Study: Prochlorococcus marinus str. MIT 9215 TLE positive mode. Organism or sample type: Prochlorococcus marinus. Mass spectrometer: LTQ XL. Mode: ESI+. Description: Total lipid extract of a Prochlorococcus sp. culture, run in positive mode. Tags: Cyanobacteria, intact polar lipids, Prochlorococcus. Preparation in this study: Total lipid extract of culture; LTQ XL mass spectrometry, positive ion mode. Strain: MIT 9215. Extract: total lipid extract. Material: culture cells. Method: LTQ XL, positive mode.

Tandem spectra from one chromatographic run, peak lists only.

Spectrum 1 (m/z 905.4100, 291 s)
strong (>30%): 627.281 626.337 625.282
medium (5-30%): 628.261 595.213 567.222
weak (<5%): 877.498 873.449 846.576 845.574 629.155

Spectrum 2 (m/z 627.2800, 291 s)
strong (>30%): 599.256 595.234 567.254 566.300
medium (5-30%): 600.355 596.346 594.427 568.269 565.387 539.268 523.319
weak (<5%): 609.240 583.328 550.183 540.284

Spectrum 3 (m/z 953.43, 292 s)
strong (>30%): 674.220 673.162 642.241 641.236
medium (5-30%): 920.422 919.340 675.250 656.258 655.260 643.241
weak (<5%): 934.314 924.415 923.300 921.514 834.465 657.255 646.311 645.330 623.216 613.270 586.320

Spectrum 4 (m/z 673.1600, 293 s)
strong (>30%): 655.250 645.170 642.227 641.242 614.209 613.241 586.302
medium (5-30%): 656.316 646.181 628.308 627.292 624.185 623.191 618.384 617.307 615.313 587.376 585.391 559.372 558.348 556.321 555.297 527.254
weak (<5%): 609.194 602.298 601.346 600.319 599.299 596.366 595.231 581.211 569.267 553.330 537.279 530.353 528.260

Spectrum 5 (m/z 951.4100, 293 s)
strong (>30%): 673.169 641.217
medium (5-30%): 919.425 655.353
weak (<5%): 932.879 923.458 918.751 833.459 675.286 674.282 671.295 645.192 642.291 623.157 613.266 586.292

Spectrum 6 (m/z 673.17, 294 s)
strong (>30%): 645.192 641.204 613.186 586.401
medium (5-30%): 655.226 642.208 627.291 623.167 617.363 614.237 609.153 585.354 558.180 555.201 527.340
weak (<5%): 622.326 601.288 599.301 597.248 596.308 595.338 581.320 553.284 537.352 530.365

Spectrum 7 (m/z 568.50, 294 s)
strong (>30%): 476.402
medium (5-30%): 550.379 549.440 540.314 539.304 482.280 481.246 480.260 455.297 454.292 453.245
weak (<5%): 553.440 551.485 541.320 535.401 512.357 511.282 507.227 495.312 494.375 477.528 467.290 466.229 458.443 415.447 383.330 362.316 349.308 297.276 265.218 259.284 255.285 239.250 237.111 211.226 209.179

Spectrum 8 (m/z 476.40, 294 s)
strong (>30%): 461.343 458.389 443.489 370.343 323.386 272.187
medium (5-30%): 355.428 283.235 271.092 270.301 267.236 257.249 255.210 254.290 253.150 251.217 239.301 237.272 225.208 223.244 217.176 211.209 208.995 201.085 199.193 197.081 187.077 185.077 184.154 183.164 175.159 173.132 172.102 159.151 145.008 133.018

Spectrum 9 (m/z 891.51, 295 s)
strong (>30%): 613.270 612.326
medium (5-30%): 614.201 611.251 582.250 581.309 554.366 553.268
weak (<5%): 831.507

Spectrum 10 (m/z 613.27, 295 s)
strong (>30%): 581.234 553.275
medium (5-30%): 582.254 580.246 554.306 552.227 479.243
weak (<5%): 539.236 480.275

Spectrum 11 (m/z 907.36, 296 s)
strong (>30%): 629.181 628.235 627.276 611.265
medium (5-30%): 889.347 626.417 597.374 596.314 595.247 567.243
weak (<5%): 878.447 877.447 875.332 874.308 873.361 846.545 845.531 569.347 568.318

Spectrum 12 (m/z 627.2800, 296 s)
strong (>30%): 600.266 599.225 596.232 595.201 568.236 567.253
medium (5-30%): 578.309 566.295 540.300 539.251 523.218
weak (<5%): 609.272 565.534 551.272 524.301

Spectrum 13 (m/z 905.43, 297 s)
strong (>30%): 627.268 626.246 625.231
medium (5-30%): 628.300 595.246 567.234
weak (<5%): 877.379 873.372 846.569 845.606 629.278

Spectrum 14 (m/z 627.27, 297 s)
strong (>30%): 599.284 595.267 567.186 566.185
medium (5-30%): 600.362 596.310 594.359 568.346 539.346 523.271
weak (<5%): 609.326 578.310 577.273 551.275 550.316 548.221 540.328 538.263 522.479

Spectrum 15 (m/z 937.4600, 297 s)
strong (>30%): 659.208 657.301
medium (5-30%): 905.420 893.319 865.585 660.221 658.270 656.442 641.312 627.247 626.194 625.239 615.293 614.495 599.274 587.361 572.338
weak (<5%): 919.376 904.431 903.234 850.414 819.558 642.344 631.200 628.215 616.344 613.372 609.362 594.209 593.304 586.393 571.632 555.269 541.379

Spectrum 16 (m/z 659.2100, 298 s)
strong (>30%): 641.253 615.162 599.251
medium (5-30%): 631.258 630.631 627.245 626.253 616.229 613.237 609.267 603.285 598.304 587.258 572.275 571.262 565.213 555.238 528.306
weak (<5%): 642.338 640.321 632.327 628.315 610.213 608.568 600.396 597.431 591.197 588.348 586.329 573.269 569.320 566.356 559.174 539.288 538.234 491.212

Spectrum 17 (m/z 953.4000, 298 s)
strong (>30%): 674.235 673.237 642.312 641.275
medium (5-30%): 920.350 919.364 675.226 656.237 655.297 643.307
weak (<5%): 934.279 923.491 921.422 834.506 833.484 657.231 646.346 645.280 623.260 613.225 586.317

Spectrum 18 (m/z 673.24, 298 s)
strong (>30%): 655.205 645.235 642.223 641.219 614.248 613.233 586.295
medium (5-30%): 656.220 646.287 628.297 627.240 624.217 623.214 618.318 617.312 615.264 587.312 585.167 559.301 558.267 556.287 555.272 527.250
weak (<5%): 644.426 609.322 601.258 600.267 599.258 596.389 595.222 582.346 581.158 553.250 537.322 530.189 528.208

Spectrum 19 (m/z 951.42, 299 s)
strong (>30%): 673.179 641.258
medium (5-30%): 919.383 655.193
weak (<5%): 933.429 923.452 833.459 675.239 674.191 671.353 645.238 642.330 627.259 623.219 613.244 586.390

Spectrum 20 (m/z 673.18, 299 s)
strong (>30%): 655.152 645.182 641.255 613.224 586.297
medium (5-30%): 642.236 627.271 623.202 617.263 614.244 595.287 585.261 558.370 555.303 527.260
weak (<5%): 609.329 601.370 599.236 581.333 553.226 537.382 530.333

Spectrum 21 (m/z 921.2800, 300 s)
strong (>30%): 643.253 642.296 641.233
medium (5-30%): 625.221
weak (<5%): 903.430 901.422 887.477 644.298 627.291 623.246 611.418 593.231

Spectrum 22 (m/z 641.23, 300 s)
strong (>30%): 614.237 613.279
medium (5-30%): 623.156 610.235 609.221 537.268
weak (<5%): 624.204 597.276 592.342 582.306 581.222 569.353 538.254

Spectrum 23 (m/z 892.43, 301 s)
strong (>30%): 614.256 613.277
medium (5-30%): 612.335 582.276 581.292 554.301 553.248
weak (<5%): 832.372 831.382 611.258

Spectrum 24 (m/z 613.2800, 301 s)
strong (>30%): 582.264 581.303 554.270 553.257
medium (5-30%): 580.449 552.244 480.312 479.330
weak (<5%): 551.398 539.274

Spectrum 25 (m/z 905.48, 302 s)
strong (>30%): 627.253 626.299 625.290
medium (5-30%): 628.260 595.225 567.272
weak (<5%): 877.501 873.401 846.646 845.563 629.339 596.279

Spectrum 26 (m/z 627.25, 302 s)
strong (>30%): 599.286 595.271 567.306 566.293
medium (5-30%): 594.199 565.331 550.124 539.298 523.280
weak (<5%): 609.429 600.349 596.227 583.389 577.266 568.359 538.369 494.260

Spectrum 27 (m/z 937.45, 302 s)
strong (>30%): 659.231 615.216
medium (5-30%): 893.351 865.500 660.238 658.422 657.264 642.360 641.263 631.238 627.284 626.253 625.251 616.292 614.263 587.293 572.296 555.254
weak (<5%): 919.284 909.383 905.441 894.520 866.569 850.492 656.456 628.317 613.324 609.244 603.279 599.233 573.394 565.248 559.316 528.399

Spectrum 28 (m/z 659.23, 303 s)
strong (>30%): 641.134 615.194
medium (5-30%): 642.187 631.291 627.284 626.288 616.312 613.290 609.214 603.373 599.233 598.276 587.402 572.274 571.199 565.190 559.390 555.172 528.283
weak (<5%): 632.324 630.571 628.282 604.333 600.341 591.130 586.655 573.374 569.268 556.337 553.212 527.370 500.215 491.176

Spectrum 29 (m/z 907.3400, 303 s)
strong (>30%): 628.248 627.294 611.235
medium (5-30%): 889.426 629.182 626.386 596.315 595.268 567.242
weak (<5%): 877.580 874.374 873.312 846.499 845.535 597.355 569.400 568.292

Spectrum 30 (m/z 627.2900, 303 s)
strong (>30%): 600.355 599.234 596.260 595.220 568.258 567.247 566.405
medium (5-30%): 609.317 578.255 577.237 540.175 539.309 523.340
weak (<5%): 610.310 594.325 583.319 565.399 555.249 552.226 551.178 524.314

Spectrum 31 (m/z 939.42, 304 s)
strong (>30%): 660.280 659.304 615.250
medium (5-30%): 895.394 894.381 893.392 866.437 865.464 661.220 658.342 642.281 641.278 627.300 617.313 616.257 614.358
weak (<5%): 919.411 909.505 906.413 905.375 867.578 833.427 643.345 631.257 629.284 628.337 599.279 588.356 587.291 573.324 572.339 555.250

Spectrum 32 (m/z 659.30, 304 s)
strong (>30%): 641.247 616.225 615.178
medium (5-30%): 642.249 632.333 631.238 628.184 627.244 613.320 610.256 609.170 604.289 603.268 600.286 599.177 588.324 587.230 573.283 572.318 571.324 556.280 555.232 529.213 528.286
weak (<5%): 570.446 569.293 566.325 565.274 560.316 559.261 537.410

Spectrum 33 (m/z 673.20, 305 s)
strong (>30%): 655.334 645.287 641.255 613.210 586.268
medium (5-30%): 642.195 627.357 623.232 617.354 614.305 595.281 585.135 558.321 555.215 527.272
weak (<5%): 658.430 640.182 626.592 615.268 609.356 601.321 599.248 597.397 596.375 581.243 567.245 553.305 537.279 530.270

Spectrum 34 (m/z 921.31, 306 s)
strong (>30%): 643.247 642.246 641.259 625.260
medium (5-30%): 903.492 644.265 593.194
weak (<5%): 902.601 889.505 887.484 861.467 645.341 627.386 624.376 623.302 611.360

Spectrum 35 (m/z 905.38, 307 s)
strong (>30%): 627.277 626.245 625.233
medium (5-30%): 595.229 567.324
weak (<5%): 877.520 873.482 846.555 845.512 628.286

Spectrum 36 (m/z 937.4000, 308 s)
strong (>30%): 659.232 615.239
medium (5-30%): 893.383 865.501 660.197 658.281 657.127 641.271 625.262 614.384 587.263 572.244 555.351
weak (<5%): 909.458 905.427 642.367 631.309 627.243 626.178 616.215 613.295 609.328 603.245 599.199 528.352

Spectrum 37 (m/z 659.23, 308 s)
strong (>30%): 641.198 615.218
medium (5-30%): 631.197 616.313 613.302 609.167 603.287 599.205 587.196 572.365 571.362 565.284 555.252 528.333
weak (<5%): 642.335 627.236 626.373 600.243 598.484 588.313 582.217 569.334 559.224 527.259

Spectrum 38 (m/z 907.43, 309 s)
strong (>30%): 628.310 627.308
medium (5-30%): 889.438 629.259 626.449 611.261 596.301 595.219
weak (<5%): 878.514 877.499 874.312 873.364 847.560 846.554 845.451 625.419 597.316 568.214 567.235

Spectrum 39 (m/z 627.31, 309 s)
strong (>30%): 600.307 599.294 595.242 568.255 567.244
medium (5-30%): 596.305 578.371 577.243 566.264 540.241 539.206
weak (<5%): 610.323 609.335 594.349 565.187 551.276 524.242 523.319 495.306

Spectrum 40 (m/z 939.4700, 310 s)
strong (>30%): 660.180 659.172 615.295
medium (5-30%): 895.386 894.381 893.319 866.493 865.467 661.164 642.263 641.288 617.250 616.242 614.389
weak (<5%): 909.441 905.345 867.526 833.484 662.176 643.183 631.252 628.309 627.330 613.230 609.194 599.041 588.243 587.341 572.327 556.260 555.343
